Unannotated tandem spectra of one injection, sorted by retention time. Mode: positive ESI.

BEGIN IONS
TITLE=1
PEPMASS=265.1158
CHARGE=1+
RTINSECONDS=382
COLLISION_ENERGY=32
68.9089 22
84.9604 37
98.9751 22
131.0175 18
173.9513 21
190.9849 30
202.9848 83
208.8801 20
220.9970 100
232.9971 40
237.9071 27
251.0052 42
END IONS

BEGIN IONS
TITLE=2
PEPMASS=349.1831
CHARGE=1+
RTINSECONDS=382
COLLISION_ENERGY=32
77.0849 3
349.1832 100
END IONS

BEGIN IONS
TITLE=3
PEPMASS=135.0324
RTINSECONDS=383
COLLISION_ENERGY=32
58.9428 4
79.0542 3
84.9598 100
86.0961 2
87.1001 8
88.9531 3
91.9401 5
102.9707 3
104.9478 9
106.9640 3
107.0487 4
107.0858 3
120.9449 3
END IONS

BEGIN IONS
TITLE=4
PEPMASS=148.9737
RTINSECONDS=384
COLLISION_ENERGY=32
72.0632 10
84.9596 100
106.9915 20
111.0233 13
121.0283 24
END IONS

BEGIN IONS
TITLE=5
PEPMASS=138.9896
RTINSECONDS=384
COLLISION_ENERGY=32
51.2631 100
66.6995 90
74.3507 90
122.4431 94
END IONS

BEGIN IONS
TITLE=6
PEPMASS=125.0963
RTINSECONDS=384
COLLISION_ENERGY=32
69.0338 2
75.0018 2
77.0177 3
78.9974 8
79.0542 3
80.0500 3
83.0498 2
84.0450 3
92.9007 16
92.9499 4
93.0129 23
97.0074 12
97.0399 3
97.0644 4
107.0292 3
107.0862 4
108.0449 7
108.9415 6
110.9118 2
110.9581 3
111.0234 100
125.0968 7
END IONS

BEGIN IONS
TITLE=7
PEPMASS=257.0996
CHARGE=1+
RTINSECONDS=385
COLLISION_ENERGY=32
84.9599 21
162.8993 7
168.9286 8
182.9076 11
186.9384 7
190.9348 4
196.9224 6
198.9021 9
199.0666 7
200.9184 13
204.9505 4
214.9331 10
216.9139 22
224.9186 21
225.0422 6
228.9995 4
234.9234 5
242.8712 3
242.9295 100
243.0571 6
257.0978 72
END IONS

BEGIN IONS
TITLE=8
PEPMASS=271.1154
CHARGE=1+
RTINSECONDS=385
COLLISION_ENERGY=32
84.9602 53
197.0805 22
200.9185 70
216.8899 21
228.9142 31
256.9081 100
257.9043 32
271.1172 35
END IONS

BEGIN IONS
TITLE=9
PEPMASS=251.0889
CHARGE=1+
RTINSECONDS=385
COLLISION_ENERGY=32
84.9597 9
161.0144 6
174.9552 10
188.9695 70
192.9651 12
202.9868 11
204.9665 8
206.9377 6
206.9805 100
218.9806 44
219.0562 5
220.9967 14
222.9805 8
236.9919 85
248.1952 5
251.0896 22
END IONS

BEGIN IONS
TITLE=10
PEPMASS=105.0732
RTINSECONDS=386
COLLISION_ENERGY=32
53.0389 2
55.9349 4
56.9425 11
61.0843 2
72.9373 100
73.0469 22
74.9525 3
86.9533 9
88.9320 4
90.9479 37
91.0576 21
102.9483 9
102.9619 2
103.0545 2
105.0702 15
END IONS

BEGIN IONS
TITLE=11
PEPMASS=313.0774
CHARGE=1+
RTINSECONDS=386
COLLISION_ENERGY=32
57.0710 2
91.0547 19
149.0235 9
210.8438 2
265.0204 7
266.9976 4
281.0526 20
283.0317 16
297.0466 7
298.9833 2
299.0620 100
299.1393 3
END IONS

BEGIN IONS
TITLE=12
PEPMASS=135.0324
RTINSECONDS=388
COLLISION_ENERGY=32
58.9428 6
75.9458 3
79.0547 2
84.9598 100
86.0966 3
87.1004 10
88.9535 3
91.9405 6
92.9489 3
93.0704 2
96.9520 2
102.9704 4
104.9483 10
106.9643 7
107.0490 2
107.0865 4
120.9437 2
END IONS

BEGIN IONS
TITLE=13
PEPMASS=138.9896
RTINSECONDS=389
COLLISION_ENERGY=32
60.3830 76
70.7945 100
117.4392 86
125.3589 89
END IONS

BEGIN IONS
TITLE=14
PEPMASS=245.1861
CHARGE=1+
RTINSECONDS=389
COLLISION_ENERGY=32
72.9365 6
84.9596 20
86.0963 16
136.9043 11
151.9218 9
164.8991 21
168.9254 12
183.9129 100
185.9275 13
199.9429 25
201.9238 30
203.8820 8
203.9379 20
212.9461 12
213.9598 27
217.9546 43
218.8675 19
220.8846 20
230.9463 7
230.9947 7
231.0461 7
231.9700 24
END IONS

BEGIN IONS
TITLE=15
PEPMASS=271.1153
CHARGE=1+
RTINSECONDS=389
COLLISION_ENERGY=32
84.9601 75
162.8984 26
182.9083 44
200.9182 96
201.9177 27
228.9137 38
256.9062 100
257.0261 28
257.9069 44
271.1174 46
END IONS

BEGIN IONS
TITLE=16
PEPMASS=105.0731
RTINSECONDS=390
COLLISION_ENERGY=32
53.0391 3
55.9348 5
56.9425 11
60.0816 2
61.0852 2
72.9372 100
73.0468 25
74.9529 2
79.0553 2
86.9535 9
88.9322 3
90.9479 36
91.0574 24
91.9397 2
100.9441 2
102.9479 10
103.0542 3
105.0703 14
END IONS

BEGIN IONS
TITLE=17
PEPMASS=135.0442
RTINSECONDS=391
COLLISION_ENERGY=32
58.9428 5
75.9459 2
84.9598 100
86.0963 2
87.0997 10
88.9530 3
91.9400 6
92.9488 3
102.9699 4
104.9485 12
106.9638 6
107.0486 3
107.0851 4
120.9436 3
135.0441 24
END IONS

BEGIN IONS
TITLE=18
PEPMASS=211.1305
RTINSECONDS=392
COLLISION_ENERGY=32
80.9480 1
84.9591 2
104.9488 1
104.9843 1
123.0416 2
132.9794 1
134.9945 1
157.0201 1
163.0008 1
168.9225 1
178.9831 1
181.9187 1
196.9217 4
211.1310 100
END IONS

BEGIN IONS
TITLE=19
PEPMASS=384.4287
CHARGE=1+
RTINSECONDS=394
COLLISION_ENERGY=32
72.9368 54
155.0831 100
202.8732 33
220.8852 42
294.9549 42
368.4194 48
END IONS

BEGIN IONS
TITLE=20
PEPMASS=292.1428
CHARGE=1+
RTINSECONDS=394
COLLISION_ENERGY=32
82.0655 3
105.0336 8
106.0367 4
107.0393 4
148.9809 2
151.0957 3
154.8270 2
168.1018 26
169.1049 34
170.1076 37
219.8700 7
261.8903 14
277.9179 11
292.1443 100
END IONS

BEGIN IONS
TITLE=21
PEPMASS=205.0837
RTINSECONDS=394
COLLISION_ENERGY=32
83.9292 4
84.9594 8
102.9477 5
127.9560 10
128.9994 4
144.9949 5
145.9666 16
149.0241 10
154.9749 4
156.9907 4
158.9715 5
159.9457 8
163.9768 8
172.9864 22
175.0011 7
176.9802 6
177.9561 21
187.0007 12
190.9965 100
191.9719 20
192.9631 3
205.0836 63
END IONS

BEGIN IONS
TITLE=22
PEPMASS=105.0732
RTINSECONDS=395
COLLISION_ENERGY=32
53.0395 3
55.9352 3
56.9427 12
58.9430 3
72.9373 100
73.0469 25
74.9537 3
86.9545 8
88.9330 3
90.9479 38
91.0573 25
91.9423 2
102.9481 11
103.0549 3
105.0697 16
END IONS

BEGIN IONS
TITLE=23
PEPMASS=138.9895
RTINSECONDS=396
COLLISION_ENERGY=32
81.3941 100
110.7920 83
111.8602 91
END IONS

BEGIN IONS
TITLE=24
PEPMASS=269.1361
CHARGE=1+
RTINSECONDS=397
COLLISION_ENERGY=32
84.9606 15
97.8922 12
123.0419 66
133.1033 11
181.0833 100
210.9482 12
222.9004 13
END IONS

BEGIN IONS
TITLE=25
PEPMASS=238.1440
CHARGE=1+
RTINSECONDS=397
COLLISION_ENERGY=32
73.0467 6
84.9595 3
91.0572 2
100.0759 3
105.0332 6
107.0521 3
149.0600 100
179.9164 4
197.9294 3
205.9618 2
207.9818 3
208.0694 7
208.9581 3
223.0646 3
223.9758 7
224.0644 50
224.9697 3
225.0417 5
226.0802 3
238.1408 23
END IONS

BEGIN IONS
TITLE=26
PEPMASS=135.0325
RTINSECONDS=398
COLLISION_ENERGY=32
58.9426 5
74.9375 2
75.9456 1
84.9598 100
86.0961 3
87.1002 9
88.9534 2
91.9400 6
92.9478 3
93.0698 1
100.9679 2
102.9701 3
104.9483 10
106.9634 6
107.0490 2
107.0858 2
120.9425 2
END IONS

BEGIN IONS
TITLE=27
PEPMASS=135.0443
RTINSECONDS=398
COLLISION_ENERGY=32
58.9429 5
71.9518 1
74.9377 2
75.9451 2
79.0542 2
84.9598 100
86.0963 2
87.1002 11
88.9537 1
91.9402 6
92.9483 3
93.0700 2
102.9704 10
104.9485 12
106.9639 8
107.0497 2
107.0856 4
111.0239 2
120.9431 2
120.9806 1
122.9585 2
135.0438 15
END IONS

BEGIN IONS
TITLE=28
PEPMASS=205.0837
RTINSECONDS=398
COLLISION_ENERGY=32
84.9604 6
102.9481 4
114.9825 2
127.9563 10
128.9993 4
144.9595 3
144.9929 6
145.9668 14
149.0231 9
158.9700 5
159.9460 6
163.0051 3
163.9770 7
172.9858 24
175.0015 4
176.9807 8
177.0419 5
177.9569 22
187.0019 13
190.9967 100
191.9723 18
205.0837 79
END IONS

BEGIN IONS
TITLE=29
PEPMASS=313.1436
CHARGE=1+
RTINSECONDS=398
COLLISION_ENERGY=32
75.0598 2
90.9769 2
91.0545 23
149.0241 11
264.9600 2
265.0230 5
266.9938 2
281.0507 21
283.0309 14
297.0463 6
299.0611 100
300.0649 3
304.2283 2
END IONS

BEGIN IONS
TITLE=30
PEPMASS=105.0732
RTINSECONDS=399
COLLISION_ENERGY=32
53.0389 3
55.9347 3
56.9426 8
56.9745 2
58.9430 2
60.0812 2
61.0846 2
70.0655 2
72.9372 100
73.0469 20
74.9528 3
79.0542 3
86.9530 9
88.9321 3
90.9477 34
91.0576 18
102.9478 9
103.0532 2
105.0702 14
END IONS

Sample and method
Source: Homo sapiens
MS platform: Thermo Q Exactive HF-X Orbitrap
Material: NIST SRM 1950 blood plasma
Run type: standard
This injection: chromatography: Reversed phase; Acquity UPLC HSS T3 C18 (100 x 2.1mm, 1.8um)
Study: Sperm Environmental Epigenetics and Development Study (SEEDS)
